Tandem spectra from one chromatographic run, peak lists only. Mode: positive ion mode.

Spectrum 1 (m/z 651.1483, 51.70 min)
<mz>149.0234 157.1224 175.1330 177.1122 184.0734 227.2006 233.1747 243.0872 255.2316 340.3572</mz>
<RelativeIntensity>19 44 100 18 44 40 46 27 21 28</RelativeIntensity>

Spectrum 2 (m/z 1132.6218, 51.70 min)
<mz>184.0733 212.1028 258.1081 259.0915 259.1688 299.0612 316.1649 340.1613 487.2141 551.5024</mz>
<RelativeIntensity>100 29 24 14 19 12 11 15 20 11</RelativeIntensity>

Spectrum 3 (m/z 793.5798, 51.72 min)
<mz>113.0601 115.0757 117.0913 149.0234 157.1223 175.1330 184.0734 255.2317 256.2350 536.5409</mz>
<RelativeIntensity>20 57 67 26 18 37 85 100 30 18</RelativeIntensity>

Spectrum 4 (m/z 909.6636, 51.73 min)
<mz>133.0861 184.0734 225.0428 227.2005 283.2631 299.0614 307.2628 309.2786 359.0282 413.2660</mz>
<RelativeIntensity>43 83 35 100 38 70 38 37 40 64</RelativeIntensity>

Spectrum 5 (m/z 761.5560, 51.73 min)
<mz>175.1330 184.0734 225.0428 227.2004 233.1747 285.0094 299.0615 355.0697 356.0703 359.0280</mz>
<RelativeIntensity>32 100 16 61 15 37 42 41 16 27</RelativeIntensity>

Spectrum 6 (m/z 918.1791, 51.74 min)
<mz>133.0861 149.0234 175.1332 184.0734 225.0428 227.2003 283.2627 299.0616 307.2627 478.3284</mz>
<RelativeIntensity>32 69 27 100 24 18 18 25 29 22</RelativeIntensity>

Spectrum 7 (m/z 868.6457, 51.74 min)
<mz>133.0861 149.0235 157.1224 175.1331 184.0735 227.2005 251.0465 255.2318 307.2631 866.7587</mz>
<RelativeIntensity>33 62 35 71 79 59 32 38 30 100</RelativeIntensity>

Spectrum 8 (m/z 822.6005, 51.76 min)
<mz>115.0757 117.0914 133.0860 149.0234 167.0339 175.1331 184.0734 227.2005 255.2318 299.0614</mz>
<RelativeIntensity>31 30 13 100 16 17 47 27 14 20</RelativeIntensity>

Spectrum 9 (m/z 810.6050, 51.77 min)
<mz>113.0601 115.0757 117.0913 149.0235 157.1224 175.1331 184.0734 255.2318 256.2350 257.2382</mz>
<RelativeIntensity>3 7 8 7 3 5 17 100 23 3</RelativeIntensity>

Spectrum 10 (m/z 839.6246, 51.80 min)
<mz>117.0913 149.0234 175.1330 184.0734 227.2006 255.2319 283.2628 284.2665 340.3573 341.3607</mz>
<RelativeIntensity>63 29 42 100 75 34 36 28 50 27</RelativeIntensity>

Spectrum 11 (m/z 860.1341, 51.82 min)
<mz>149.0235 167.0557 184.0734 227.2005 299.0616 300.0622 309.2786 310.2820 340.3573 341.3605</mz>
<RelativeIntensity>15 8 9 100 26 8 82 7 53 16</RelativeIntensity>

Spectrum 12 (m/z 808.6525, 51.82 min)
<mz>57.0344 59.0500 87.0447 89.0603 115.0756 117.0913 184.0734 227.2006 255.2317 256.2349</mz>
<RelativeIntensity>4 23 4 3 3 4 3 3 100 18</RelativeIntensity>

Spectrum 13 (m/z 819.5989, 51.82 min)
<mz>184.0734 225.0429 227.2006 285.0094 299.0616 300.0621 355.0699 356.0703 359.0283 360.0287</mz>
<RelativeIntensity>50 27 30 67 100 34 72 29 88 35</RelativeIntensity>

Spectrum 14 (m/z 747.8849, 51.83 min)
<mz>157.1224 175.1331 184.0735 185.0769 195.0030 227.2006 233.1745 309.2787 310.2820 478.3293</mz>
<RelativeIntensity>4 10 100 11 3 4 4 30 6 4</RelativeIntensity>

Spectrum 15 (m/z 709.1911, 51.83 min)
<mz>157.1224 162.1126 175.1330 184.0734 185.0769 186.0778 227.2005 233.1744 278.2839 693.6141</mz>
<RelativeIntensity>3 6 10 100 17 4 6 4 5 13</RelativeIntensity>

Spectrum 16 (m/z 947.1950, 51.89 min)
<mz>133.0862 175.1331 184.0735 225.0430 227.2004 255.2318 299.0617 307.2630 409.0240 478.3293</mz>
<RelativeIntensity>32 27 100 29 33 83 34 57 28 38</RelativeIntensity>

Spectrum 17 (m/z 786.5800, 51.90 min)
<mz>175.1331 184.0735 223.0636 227.2006 233.1747 299.0616 307.2629 393.2976 394.3009 478.3294</mz>
<RelativeIntensity>54 100 21 47 28 19 31 24 29 26</RelativeIntensity>

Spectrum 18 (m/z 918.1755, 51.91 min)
<mz>133.0861 149.0235 157.1224 167.0341 175.1332 184.0735 225.0427 299.0613 307.2631 478.3294</mz>
<RelativeIntensity>19 100 8 16 16 65 12 14 16 23</RelativeIntensity>

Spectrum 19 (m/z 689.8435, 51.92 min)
<mz>149.0235 157.1224 175.1330 184.0735 227.2006 233.1747 278.2842 290.2841 291.2874 304.2997</mz>
<RelativeIntensity>11 10 26 10 14 12 59 100 16 10</RelativeIntensity>

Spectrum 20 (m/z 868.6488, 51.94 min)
<mz>133.0861 149.0234 157.1223 175.1330 184.0734 227.2005 233.1745 255.2318 307.2629 866.7578</mz>
<RelativeIntensity>21 34 16 34 54 35 13 41 17 100</RelativeIntensity>

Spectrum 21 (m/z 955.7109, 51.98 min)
<mz>133.0861 149.0235 175.1332 184.0734 225.0428 255.2319 299.0618 307.2629 359.0284 478.3293</mz>
<RelativeIntensity>29 36 26 100 30 29 41 25 26 32</RelativeIntensity>

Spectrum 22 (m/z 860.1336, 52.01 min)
<mz>133.0862 149.0235 175.1331 184.0735 225.0432 227.2006 299.0616 307.2630 309.2787 340.3573</mz>
<RelativeIntensity>11 25 15 30 9 100 17 10 84 18</RelativeIntensity>

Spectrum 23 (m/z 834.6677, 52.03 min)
<mz>59.0499 69.0706 81.0705 83.0861 95.0860 149.0232 227.2003 228.2038 309.2784 310.2818</mz>
<RelativeIntensity>5 3 4 3 4 4 100 16 69 16</RelativeIntensity>

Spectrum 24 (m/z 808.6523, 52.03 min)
<mz>57.0706 59.0500 95.0861 130.1592 227.2004 228.2038 255.2317 256.2351 283.2629 284.2663</mz>
<RelativeIntensity>3 13 4 3 100 15 83 15 96 19</RelativeIntensity>

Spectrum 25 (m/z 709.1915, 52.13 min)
<mz>157.1224 162.1126 175.1330 184.0735 185.0769 227.2005 233.1747 278.2841 307.2625 693.6143</mz>
<RelativeIntensity>8 6 20 100 16 12 9 6 4 14</RelativeIntensity>

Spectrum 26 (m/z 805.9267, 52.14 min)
<mz>184.0733 227.2004 255.2316 283.2628 301.1411 413.2658 414.2693</mz>
<RelativeIntensity>2 89 17 100 2 5 3</RelativeIntensity>

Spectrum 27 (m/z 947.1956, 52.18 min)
<mz>133.0861 175.1332 184.0734 225.0428 237.0100 255.2319 299.0616 307.2629 409.0240 478.3288</mz>
<RelativeIntensity>31 25 100 28 31 56 32 47 35 24</RelativeIntensity>

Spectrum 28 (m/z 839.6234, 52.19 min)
<mz>117.0914 149.0234 175.1331 184.0735 227.2006 228.2040 283.2631 309.2786 310.2820 839.6216</mz>
<RelativeIntensity>8 8 5 10 21 9 7 6 8 100</RelativeIntensity>

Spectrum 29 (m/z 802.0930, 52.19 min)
<mz>115.0757 117.0914 149.0234 150.0267 167.0340 175.1329 184.0733 301.1408 413.2661 414.2696</mz>
<RelativeIntensity>12 14 100 26 13 7 12 26 79 11</RelativeIntensity>

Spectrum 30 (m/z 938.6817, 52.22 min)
<mz>133.0860 149.0234 167.0557 184.0734 225.0425 227.2003 299.0616 307.2631 359.0284 478.3280</mz>
<RelativeIntensity>36 32 20 100 33 42 44 29 28 30</RelativeIntensity>

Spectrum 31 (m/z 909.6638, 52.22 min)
<mz>133.0861 184.0734 225.0427 227.2005 255.2318 256.2351 299.0614 307.2631 309.2787 313.2735</mz>
<RelativeIntensity>26 67 21 67 100 21 29 23 32 22</RelativeIntensity>

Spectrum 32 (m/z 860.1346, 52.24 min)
<mz>133.0861 149.0234 157.1224 175.1331 184.0735 225.0428 227.2005 299.0616 307.2631 309.2787</mz>
<RelativeIntensity>19 29 15 28 30 14 100 18 18 85</RelativeIntensity>

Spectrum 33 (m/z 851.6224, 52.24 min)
<mz>149.0234 199.1693 227.2005 255.2318 283.2631 285.0094 299.0616 311.2942 355.0698 359.0282</mz>
<RelativeIntensity>26 23 100 38 85 29 31 26 31 29</RelativeIntensity>

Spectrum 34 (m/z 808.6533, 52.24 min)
<mz>59.0500 87.0447 89.0602 130.1588 184.0734 227.2004 228.2038 255.2319 283.2629 284.2662</mz>
<RelativeIntensity>20 4 4 4 4 100 17 14 93 19</RelativeIntensity>

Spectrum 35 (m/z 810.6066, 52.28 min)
<mz>117.0913 130.1592 184.0732 227.2005 228.2039 255.2316 256.2350 283.2629 284.2663 313.2734</mz>
<RelativeIntensity>7 8 7 94 21 17 6 100 31 15</RelativeIntensity>

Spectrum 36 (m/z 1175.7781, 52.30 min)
<mz>86.0970 89.0603 95.0861 113.0601 184.0734 188.0833 203.1067 257.1535 259.1692 260.1726</mz>
<RelativeIntensity>4 8 4 9 22 4 26 4 100 16</RelativeIntensity>

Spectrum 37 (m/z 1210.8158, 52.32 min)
<mz>89.0603 113.0601 163.1117 184.0734 201.0909 203.1068 219.1744 257.1535 259.1692 260.1725</mz>
<RelativeIntensity>9 11 6 24 12 22 22 11 100 18</RelativeIntensity>

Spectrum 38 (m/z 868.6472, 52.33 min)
<mz>133.0861 149.0235 157.1225 175.1331 184.0735 227.2006 233.1742 283.2628 299.0615 307.2631</mz>
<RelativeIntensity>42 58 27 71 100 77 26 27 27 35</RelativeIntensity>

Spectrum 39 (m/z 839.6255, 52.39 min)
<mz>117.0914 133.0860 149.0234 150.0268 157.1224 175.1331 184.0734 227.2005 327.2892 839.6220</mz>
<RelativeIntensity>54 17 100 18 19 38 81 49 55 90</RelativeIntensity>

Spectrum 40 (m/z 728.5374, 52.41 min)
<mz>157.1224 175.1330 184.0734 223.0635 227.2005 233.1745 307.2629 311.2578 312.2613 547.4710</mz>
<RelativeIntensity>7 18 100 4 6 9 4 33 9 5</RelativeIntensity>

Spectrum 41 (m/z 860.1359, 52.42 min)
<mz>133.0861 149.0235 157.1225 175.1332 184.0735 225.0430 227.2006 299.0617 307.2633 309.2787</mz>
<RelativeIntensity>18 31 16 29 36 16 100 21 17 77</RelativeIntensity>

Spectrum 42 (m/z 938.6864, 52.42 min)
<mz>133.0862 167.0557 184.0735 225.0428 227.2007 299.0617 307.2629 313.2732 359.0279 478.3291</mz>
<RelativeIntensity>27 19 100 29 21 39 25 31 24 23</RelativeIntensity>

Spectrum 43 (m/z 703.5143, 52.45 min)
<mz>157.1223 175.1329 184.0733 227.2004 233.1744 290.2840 299.0614 309.2785 310.2818 561.4874</mz>
<RelativeIntensity>11 31 20 15 13 10 9 100 15 12</RelativeIntensity>

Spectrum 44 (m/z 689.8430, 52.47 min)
<mz>149.0233 157.1223 175.1329 184.0733 227.2004 233.1745 278.2840 290.2840 309.2779 551.5035</mz>
<RelativeIntensity>11 16 44 20 13 18 53 60 16 100</RelativeIntensity>

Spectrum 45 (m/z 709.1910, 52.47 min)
<mz>157.1223 175.1329 184.0734 185.0769 227.2004 233.1744 236.1491 472.3633 474.3787 693.6144</mz>
<RelativeIntensity>12 30 100 14 13 13 15 16 29 17</RelativeIntensity>

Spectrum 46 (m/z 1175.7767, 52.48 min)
<mz>86.0971 89.0603 113.0600 184.0734 188.0832 203.1067 204.1102 219.1744 259.1692 260.1724</mz>
<RelativeIntensity>2 3 3 11 4 25 3 3 100 17</RelativeIntensity>

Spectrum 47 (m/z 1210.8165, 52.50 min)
<mz>113.0600 161.0960 163.1117 184.0734 203.1066 209.1171 219.1743 237.1119 259.1691 260.1724</mz>
<RelativeIntensity>8 7 7 23 22 14 22 26 100 19</RelativeIntensity>

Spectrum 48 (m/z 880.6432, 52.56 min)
<mz>133.0860 175.1331 184.0734 225.0426 227.2004 228.2038 283.2630 299.0612 307.2630 309.2786</mz>
<RelativeIntensity>29 22 100 22 96 22 25 25 21 59</RelativeIntensity>

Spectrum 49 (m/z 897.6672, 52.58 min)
<mz>133.0860 175.1330 184.0734 225.0427 227.2004 283.2630 285.0087 299.0615 307.2630 359.0281</mz>
<RelativeIntensity>26 38 100 23 23 19 20 31 19 19</RelativeIntensity>

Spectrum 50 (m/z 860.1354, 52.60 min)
<mz>133.0860 149.0234 157.1223 175.1330 184.0734 225.0427 227.2005 299.0616 307.2632 309.2785</mz>
<RelativeIntensity>35 100 26 53 77 26 89 31 31 76</RelativeIntensity>

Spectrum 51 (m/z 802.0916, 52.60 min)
<mz>115.0757 117.0914 149.0235 150.0267 167.0340 184.0735 301.1410 413.2663 414.2695 579.4970</mz>
<RelativeIntensity>11 11 100 27 12 15 25 76 9 8</RelativeIntensity>

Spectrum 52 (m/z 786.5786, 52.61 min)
<mz>175.1330 184.0734 223.0635 225.0427 227.2005 233.1748 307.2632 393.2975 394.3009 478.3289</mz>
<RelativeIntensity>51 100 20 18 33 26 22 23 24 18</RelativeIntensity>

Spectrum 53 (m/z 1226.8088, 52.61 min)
<mz>163.1117 184.0734 203.1067 209.1171 217.1588 219.1017 219.1743 237.1120 259.1691 260.1724</mz>
<RelativeIntensity>4 15 20 8 4 5 23 21 100 16</RelativeIntensity>

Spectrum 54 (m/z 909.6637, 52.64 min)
<mz>133.0861 184.0734 225.0427 227.2005 255.2317 299.0616 307.2629 313.2735 314.2769 329.1773</mz>
<RelativeIntensity>28 81 23 32 23 27 23 100 23 22</RelativeIntensity>

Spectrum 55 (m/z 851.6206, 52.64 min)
<mz>149.0235 175.1332 184.0734 227.2006 255.2319 283.2629 285.0096 299.0616 355.0698 359.0282</mz>
<RelativeIntensity>47 34 100 91 40 63 70 75 66 67</RelativeIntensity>

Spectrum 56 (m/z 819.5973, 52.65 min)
<mz>184.0734 227.2005 285.0095 299.0616 309.2786 310.2817 355.0698 356.0703 359.0281 360.0285</mz>
<RelativeIntensity>70 100 53 68 80 23 54 24 69 27</RelativeIntensity>

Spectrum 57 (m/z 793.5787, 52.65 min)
<mz>117.0913 184.0733 227.2005 228.2038 229.2064 283.2628 309.2786 310.2819 311.2865 313.2734</mz>
<RelativeIntensity>5 10 100 39 5 6 74 47 9 5</RelativeIntensity>

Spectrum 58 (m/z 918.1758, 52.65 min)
<mz>133.0860 149.0235 157.1223 175.1331 184.0734 225.0427 299.0615 307.2630 313.2736 478.3293</mz>
<RelativeIntensity>35 26 17 33 100 26 24 29 15 25</RelativeIntensity>

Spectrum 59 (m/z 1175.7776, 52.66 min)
<mz>86.0971 89.0603 113.0601 184.0734 188.0832 203.1067 204.1101 219.1743 259.1691 260.1724</mz>
<RelativeIntensity>3 3 4 14 5 27 4 3 100 20</RelativeIntensity>

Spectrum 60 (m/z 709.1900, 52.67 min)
<mz>175.1330 184.0734 227.2004 233.1746 236.1492 454.3526 456.3684 472.3633 474.3789 693.6141</mz>
<RelativeIntensity>33 100 16 17 29 15 20 27 57 17</RelativeIntensity>

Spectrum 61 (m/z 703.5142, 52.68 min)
<mz>149.0234 157.1223 175.1329 184.0734 227.2004 233.1746 309.2784 561.4878 562.4911 701.6008</mz>
<RelativeIntensity>17 22 60 94 26 26 100 51 29 24</RelativeIntensity>

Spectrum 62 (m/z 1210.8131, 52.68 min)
<mz>89.0603 113.0600 163.1118 184.0734 203.1067 209.1172 219.1743 237.1120 259.1691 260.1724</mz>
<RelativeIntensity>8 9 8 32 23 23 29 39 100 17</RelativeIntensity>

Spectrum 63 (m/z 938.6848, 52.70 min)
<mz>133.0861 167.0556 184.0734 225.0427 227.2007 299.0616 307.2629 313.2734 359.0283 478.3295</mz>
<RelativeIntensity>26 14 100 23 14 29 19 26 15 18</RelativeIntensity>

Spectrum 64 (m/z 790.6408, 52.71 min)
<mz>59.0500 69.0706 81.0705 83.0861 95.0861 184.0734 227.2005 228.2038 309.2786 310.2820</mz>
<RelativeIntensity>11 3 3 3 4 4 100 15 69 15</RelativeIntensity>

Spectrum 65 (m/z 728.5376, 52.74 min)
<mz>157.1223 175.1330 184.0734 223.0636 225.0426 227.2005 233.1746 299.0610 307.2628 359.0287</mz>
<RelativeIntensity>10 27 100 6 5 7 14 4 6 5</RelativeIntensity>

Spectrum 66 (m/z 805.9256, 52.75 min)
<mz>175.1331 184.0734 227.2005 255.2317 283.2629 301.1409 311.2941 325.2734 413.2661 414.2694</mz>
<RelativeIntensity>15 75 100 26 54 23 20 16 71 44</RelativeIntensity>

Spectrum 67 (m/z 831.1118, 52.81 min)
<mz>115.0758 117.0914 149.0235 175.1331 184.0735 227.2006 285.0096 299.0617 355.0699 359.0284</mz>
<RelativeIntensity>81 79 36 58 100 34 45 59 46 41</RelativeIntensity>

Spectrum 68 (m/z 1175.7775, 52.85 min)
<mz>86.0970 113.0601 175.1117 184.0734 188.0832 203.1067 204.1100 219.1742 259.1691 260.1722</mz>
<RelativeIntensity>1 1 1 6 4 26 3 2 100 17</RelativeIntensity>

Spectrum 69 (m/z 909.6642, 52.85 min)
<mz>133.0860 175.1332 184.0733 225.0426 227.2004 299.0615 307.2629 313.2733 359.0283 478.3289</mz>
<RelativeIntensity>33 25 100 27 26 40 33 83 26 21</RelativeIntensity>

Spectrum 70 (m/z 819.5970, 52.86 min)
<mz>184.0734 225.0427 227.2004 285.0093 299.0615 309.2786 355.0696 356.0702 359.0281 360.0286</mz>
<RelativeIntensity>83 31 100 75 67 83 67 31 85 41</RelativeIntensity>

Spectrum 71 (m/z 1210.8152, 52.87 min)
<mz>163.1116 184.0733 188.0831 203.1066 217.1586 219.1742 259.1690 260.1723 415.1746 471.2374</mz>
<RelativeIntensity>4 5 3 23 3 11 100 17 5 3</RelativeIntensity>

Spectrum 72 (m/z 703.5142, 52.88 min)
<mz>157.1224 175.1330 184.0734 227.2006 233.1747 476.3852 561.4882 562.4912 563.4977 701.6022</mz>
<RelativeIntensity>21 57 60 29 27 20 100 50 20 42</RelativeIntensity>

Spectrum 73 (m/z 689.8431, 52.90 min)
<mz>149.0234 157.1223 175.1329 184.0734 227.2005 233.1746 278.2840 290.2840 549.4881 551.5038</mz>
<RelativeIntensity>34 40 100 52 32 45 40 45 41 81</RelativeIntensity>

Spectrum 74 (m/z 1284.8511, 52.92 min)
<mz>89.0603 95.0861 104.1076 113.0601 163.1117 184.0734 203.1066 219.1743 259.1691 260.1725</mz>
<RelativeIntensity>5 4 4 8 4 59 23 15 100 16</RelativeIntensity>

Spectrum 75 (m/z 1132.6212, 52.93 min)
<mz>184.0734 212.1030 243.1086 258.1083 259.0917 259.1689 299.0618 340.1615 478.3283 487.2147</mz>
<RelativeIntensity>100 16 7 12 7 28 8 9 6 12</RelativeIntensity>

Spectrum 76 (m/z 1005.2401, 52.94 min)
<mz>184.0734 225.0426 285.0088 299.0618 301.0589 355.0700 359.0279 361.0254 375.1716 431.2344</mz>
<RelativeIntensity>100 18 15 28 13 12 18 14 84 28</RelativeIntensity>

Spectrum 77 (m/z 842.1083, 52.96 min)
<mz>117.0914 133.0861 149.0234 175.1331 184.0735 227.2005 255.2319 307.2630 327.2892 565.5176</mz>
<RelativeIntensity>34 18 47 27 100 45 65 38 30 22</RelativeIntensity>

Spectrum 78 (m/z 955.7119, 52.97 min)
<mz>133.0860 184.0734 225.0428 237.0102 299.0616 409.0241 478.3291 565.4443 566.4465 566.5490</mz>
<RelativeIntensity>18 100 22 42 25 46 21 48 18 25</RelativeIntensity>

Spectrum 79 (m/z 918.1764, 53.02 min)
<mz>133.0861 149.0235 175.1331 184.0734 225.0430 299.0614 307.2630 415.1751 478.3296 495.2661</mz>
<RelativeIntensity>31 27 27 100 26 28 28 22 28 16</RelativeIntensity>

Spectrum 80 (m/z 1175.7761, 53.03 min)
<mz>89.0602 113.0600 175.1117 184.0733 188.0832 203.1066 204.1102 219.1744 259.1691 260.1724</mz>
<RelativeIntensity>1 1 1 5 4 26 3 3 100 17</RelativeIntensity>

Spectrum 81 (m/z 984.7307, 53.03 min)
<mz>167.0556 175.1330 184.0734 225.0428 259.1692 285.0092 299.0616 355.0693 359.0286 478.3291</mz>
<RelativeIntensity>16 17 100 28 24 21 39 16 26 23</RelativeIntensity>

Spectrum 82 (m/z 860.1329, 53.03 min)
<mz>133.0861 149.0234 175.1332 184.0734 225.0426 227.2004 255.2318 256.2353 299.0613 307.2629</mz>
<RelativeIntensity>11 17 16 38 11 19 100 14 13 45</RelativeIntensity>

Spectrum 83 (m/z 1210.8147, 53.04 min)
<mz>85.0290 163.1117 184.0734 203.1066 219.1743 221.1171 259.1691 260.1724 415.1750 471.2375</mz>
<RelativeIntensity>7 7 6 24 21 9 100 17 7 4</RelativeIntensity>

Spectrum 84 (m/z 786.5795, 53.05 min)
<mz>175.1331 184.0735 223.0636 227.2005 233.1746 307.2632 394.2995 394.3461 395.3493 478.3295</mz>
<RelativeIntensity>41 100 17 30 20 19 14 26 16 19</RelativeIntensity>

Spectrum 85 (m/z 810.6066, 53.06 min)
<mz>115.0757 117.0914 149.0235 157.1224 175.1330 184.0734 227.2005 255.2320 283.2631 313.2734</mz>
<RelativeIntensity>39 47 15 15 31 100 35 15 33 46</RelativeIntensity>

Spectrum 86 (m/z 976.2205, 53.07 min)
<mz>149.0235 175.1332 184.0734 225.0428 299.0616 307.2631 359.0287 471.3022 472.3047 478.3293</mz>
<RelativeIntensity>15 13 100 21 25 19 14 36 16 26</RelativeIntensity>

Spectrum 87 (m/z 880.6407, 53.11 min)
<mz>133.0861 149.0235 184.0735 225.0427 227.2006 299.0616 301.0008 307.2630 359.0288 478.3291</mz>
<RelativeIntensity>26 22 100 20 33 31 36 20 19 39</RelativeIntensity>

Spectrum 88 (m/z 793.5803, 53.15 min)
<mz>115.0758 117.0914 149.0235 175.1331 184.0735 227.2006 228.2040 255.2318 309.2787 310.2820</mz>
<RelativeIntensity>33 37 16 20 100 36 13 13 17 13</RelativeIntensity>

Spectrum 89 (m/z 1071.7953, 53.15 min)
<mz>149.0235 184.0735 225.0429 259.2417 299.0616 359.0278 413.2666 478.3298 495.2667 683.4664</mz>
<RelativeIntensity>16 100 9 6 11 7 9 11 11 9</RelativeIntensity>

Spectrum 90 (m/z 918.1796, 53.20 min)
<mz>133.0861 175.1331 184.0734 225.0428 299.0614 307.2631 439.2032 478.3291 495.2661 496.2691</mz>
<RelativeIntensity>20 18 100 14 19 20 34 28 78 20</RelativeIntensity>

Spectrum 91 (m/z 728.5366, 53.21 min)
<mz>162.1125 175.1330 184.0734 227.2005 228.2038 309.2786 310.2818 522.5245 708.6333 726.5441</mz>
<RelativeIntensity>10 14 36 100 13 93 18 8 16 13</RelativeIntensity>

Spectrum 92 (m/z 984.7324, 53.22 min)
<mz>167.0556 175.1332 184.0734 225.0427 285.0092 299.0615 355.0698 359.0282 478.3294 495.2669</mz>
<RelativeIntensity>11 15 100 21 14 33 14 19 27 18</RelativeIntensity>

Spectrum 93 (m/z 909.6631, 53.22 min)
<mz>133.0861 175.1331 184.0735 299.0616 311.2582 313.2736 314.2768 478.3291 549.4878 550.4913</mz>
<RelativeIntensity>18 17 70 19 59 100 25 25 40 21</RelativeIntensity>

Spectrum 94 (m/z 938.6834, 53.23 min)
<mz>133.0860 184.0734 225.0429 299.0617 307.2630 359.0283 464.3128 478.3296 495.2662 496.2714</mz>
<RelativeIntensity>14 100 15 19 14 12 10 34 29 12</RelativeIntensity>

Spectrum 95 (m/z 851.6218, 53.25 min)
<mz>149.0234 175.1331 184.0734 225.0427 227.2005 285.0095 299.0616 355.0697 359.0283 360.0286</mz>
<RelativeIntensity>40 35 100 27 25 56 55 49 56 21</RelativeIntensity>

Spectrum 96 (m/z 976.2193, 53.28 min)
<mz>136.0620 184.0735 225.0429 255.2319 256.2353 299.0615 309.2787 310.2822 478.3294 495.2669</mz>
<RelativeIntensity>8 50 7 100 11 8 77 11 12 8</RelativeIntensity>

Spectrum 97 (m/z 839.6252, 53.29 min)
<mz>117.0914 123.1172 149.0235 157.1225 175.1331 184.0735 191.0010 227.2006 299.0617 327.2893</mz>
<RelativeIntensity>40 13 15 14 27 100 20 26 15 16</RelativeIntensity>

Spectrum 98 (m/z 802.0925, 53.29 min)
<mz>115.0757 117.0914 149.0235 150.0267 167.0340 175.1331 184.0735 301.1410 413.2662 414.2699</mz>
<RelativeIntensity>12 13 100 29 13 6 19 23 75 9</RelativeIntensity>

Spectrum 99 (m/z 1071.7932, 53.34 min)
<mz>149.0236 177.1641 184.0735 225.0427 259.2418 299.0617 359.0282 413.2663 495.2665 683.4674</mz>
<RelativeIntensity>27 9 100 12 10 17 11 14 14 13</RelativeIntensity>

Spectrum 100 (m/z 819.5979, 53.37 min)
<mz>175.1332 184.0735 225.0428 227.2006 285.0095 299.0616 309.2787 355.0699 359.0284 360.0288</mz>
<RelativeIntensity>14 100 15 53 32 34 42 30 35 15</RelativeIntensity>

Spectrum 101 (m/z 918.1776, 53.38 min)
<mz>133.0861 175.1331 184.0735 225.0428 299.0615 307.2634 439.2032 478.3295 495.2662 551.3299</mz>
<RelativeIntensity>24 22 65 18 19 22 39 19 100 13</RelativeIntensity>

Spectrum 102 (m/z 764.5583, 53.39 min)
<mz>115.0757 117.0913 149.0234 175.1330 184.0734 199.1692 227.2005 255.2317 283.2629 311.2941</mz>
<RelativeIntensity>25 28 25 11 100 9 38 18 32 10</RelativeIntensity>

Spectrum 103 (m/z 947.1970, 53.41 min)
<mz>133.0861 175.1332 184.0735 225.0428 237.0104 299.0612 307.2626 359.0283 409.0246 478.3285</mz>
<RelativeIntensity>19 14 100 19 11 20 16 15 11 30</RelativeIntensity>

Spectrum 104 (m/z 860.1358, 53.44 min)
<mz>133.0862 149.0235 157.1224 175.1331 184.0735 223.0637 225.0430 255.2320 299.0618 307.2632</mz>
<RelativeIntensity>40 52 33 61 100 28 40 35 41 46</RelativeIntensity>

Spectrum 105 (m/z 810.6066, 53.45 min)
<mz>113.0602 115.0758 117.0914 149.0235 157.1225 175.1331 184.0735 227.2005 313.2737 419.2615</mz>
<RelativeIntensity>14 40 47 20 15 33 100 18 16 15</RelativeIntensity>

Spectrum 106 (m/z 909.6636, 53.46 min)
<mz>133.0861 149.0234 175.1331 184.0734 225.0428 299.0614 307.2628 313.2734 359.0281 478.3293</mz>
<RelativeIntensity>30 21 29 100 26 37 30 36 20 25</RelativeIntensity>

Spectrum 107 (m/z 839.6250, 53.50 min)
<mz>117.0913 133.0860 149.0234 157.1225 175.1330 184.0734 191.0009 227.2005 233.1746 413.2660</mz>
<RelativeIntensity>56 15 27 21 39 100 19 38 15 19</RelativeIntensity>

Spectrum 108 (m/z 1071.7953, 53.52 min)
<mz>149.0234 173.1324 184.0734 225.0428 259.2422 299.0617 359.0282 413.2666 495.2656 683.4658</mz>
<RelativeIntensity>34 9 100 14 11 17 11 15 13 12</RelativeIntensity>

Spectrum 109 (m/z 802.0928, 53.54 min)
<mz>115.0757 117.0913 149.0234 150.0267 167.0340 175.1330 184.0734 301.1408 413.2661 414.2696</mz>
<RelativeIntensity>12 14 100 28 14 7 14 24 71 8</RelativeIntensity>

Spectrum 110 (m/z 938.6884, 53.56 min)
<mz>133.0861 149.0236 167.0556 184.0735 225.0430 299.0615 307.2633 355.0700 359.0284 478.3296</mz>
<RelativeIntensity>22 11 12 100 23 30 20 12 16 23</RelativeIntensity>

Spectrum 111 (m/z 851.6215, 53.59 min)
<mz>133.0861 149.0234 175.1331 184.0734 225.0426 227.2003 285.0093 299.0615 355.0697 359.0281</mz>
<RelativeIntensity>18 37 27 100 22 19 40 46 39 42</RelativeIntensity>

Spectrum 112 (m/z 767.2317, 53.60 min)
<mz>175.1330 184.0734 185.0784 227.2004 233.1750 283.2629 354.3729 478.3292 577.5196 578.5231</mz>
<RelativeIntensity>20 100 9 12 10 9 19 11 13 7</RelativeIntensity>

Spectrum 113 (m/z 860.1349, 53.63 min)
<mz>133.0861 149.0235 157.1224 175.1331 184.0735 223.0635 225.0429 255.2319 299.0616 307.2631</mz>
<RelativeIntensity>31 100 24 46 96 25 31 47 33 46</RelativeIntensity>

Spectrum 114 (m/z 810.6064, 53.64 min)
<mz>113.0601 115.0757 117.0914 149.0235 157.1224 175.1330 184.0735 227.2006 233.1746 238.0839</mz>
<RelativeIntensity>14 35 41 18 12 28 100 11 12 35</RelativeIntensity>

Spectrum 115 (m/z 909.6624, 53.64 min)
<mz>133.0861 149.0236 175.1331 184.0735 225.0430 299.0616 307.2635 313.2735 359.0283 478.3295</mz>
<RelativeIntensity>22 15 19 100 21 27 20 17 16 21</RelativeIntensity>

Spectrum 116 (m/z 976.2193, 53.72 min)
<mz>136.0618 149.0234 184.0735 225.0430 255.2319 299.0613 307.2628 309.2786 473.3173 478.3288</mz>
<RelativeIntensity>13 16 100 18 47 18 16 39 34 23</RelativeIntensity>

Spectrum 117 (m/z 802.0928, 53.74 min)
<mz>115.0758 117.0914 149.0235 150.0268 167.0340 175.1332 184.0734 301.1409 413.2662 414.2700</mz>
<RelativeIntensity>12 15 100 25 13 8 15 18 54 6</RelativeIntensity>

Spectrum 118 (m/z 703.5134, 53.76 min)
<mz>175.1331 184.0734 227.2006 233.1747 255.2319 283.2629 290.2841 393.2973 561.4884 563.5028</mz>
<RelativeIntensity>47 28 100 21 41 97 66 25 20 28</RelativeIntensity>

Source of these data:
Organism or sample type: Theonella swinhoei
Mass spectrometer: Q Exactive
Study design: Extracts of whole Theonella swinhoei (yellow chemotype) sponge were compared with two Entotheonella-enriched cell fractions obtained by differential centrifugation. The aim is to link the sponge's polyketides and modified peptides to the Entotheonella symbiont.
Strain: yellow chemotype
Project: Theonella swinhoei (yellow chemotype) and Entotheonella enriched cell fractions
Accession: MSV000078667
